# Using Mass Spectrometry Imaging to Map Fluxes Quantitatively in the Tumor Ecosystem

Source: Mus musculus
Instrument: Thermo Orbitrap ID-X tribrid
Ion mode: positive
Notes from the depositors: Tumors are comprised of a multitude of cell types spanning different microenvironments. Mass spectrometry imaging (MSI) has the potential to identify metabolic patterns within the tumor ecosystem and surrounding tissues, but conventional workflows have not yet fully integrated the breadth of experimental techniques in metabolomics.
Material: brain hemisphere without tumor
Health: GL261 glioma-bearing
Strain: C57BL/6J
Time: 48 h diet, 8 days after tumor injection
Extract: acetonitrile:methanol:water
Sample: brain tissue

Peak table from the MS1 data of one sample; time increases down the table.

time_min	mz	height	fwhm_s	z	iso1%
14.28	84.044	5.1e3	10	-	-
14.28	88.076	5.0e3	24	-	-
14.28	95.060	4.6e3	20	-	-
14.28	170.118	3.9e3	50	-	-
14.28	151.061	3.7e3	24	-	-
14.28	100.024	2.8e3	34	-	-
14.28	199.956	2.4e3	62	-	-
14.31	131.118	7.5e3	22	-	-
14.31	83.060	5.6e3	16	-	-
14.31	144.066	4.0e3	48	-	-
14.31	113.107	3.7e3	46	-	-
14.31	159.061	3.6e3	60	-	-
14.31	130.050	3.6e3	14	-	-
14.31	110.060	3.3e3	18	-	-
14.31	123.080	3.0e3	12	-	-
14.35	161.050	7.5e3	36	-	-
14.35	120.024	6.5e3	8	-	-
14.35	103.075	4.9e3	16	-	-
14.35	91.054	2.9e3	28	-	-
14.35	164.067	2.9e3	12	-	-
14.41	98.984	3.4e4	70	-	-
14.41	114.091	8.0e3	38	-	-
14.41	157.029	6.8e3	44	-	-
14.41	84.044	4.5e3	8	-	-
14.41	105.055	3.5e3	14	-	-
14.41	123.040	3.1e3	52	-	-
14.41	105.070	2.2e3	20	-	-
14.45	87.044	1.2e4	105	-	-
14.45	86.060	7.2e3	34	-	-
14.45	89.060	5.3e3	20	-	-
14.45	72.081	4.7e3	18	-	-
14.45	147.113	3.8e3	24	-	-
14.45	139.123	3.2e3	8	-	-
14.45	129.066	2.3e3	90	-	-
14.45	218.940	2.3e3	74	-	-
14.45	772.787	2.3e3	38	-	-
14.45	337.944	2.2e3	38	-	-
14.48	177.975	1.2e4	74	-	-
14.48	121.086	8.9e3	30	-	-
14.48	280.121	5.5e3	30	-	-
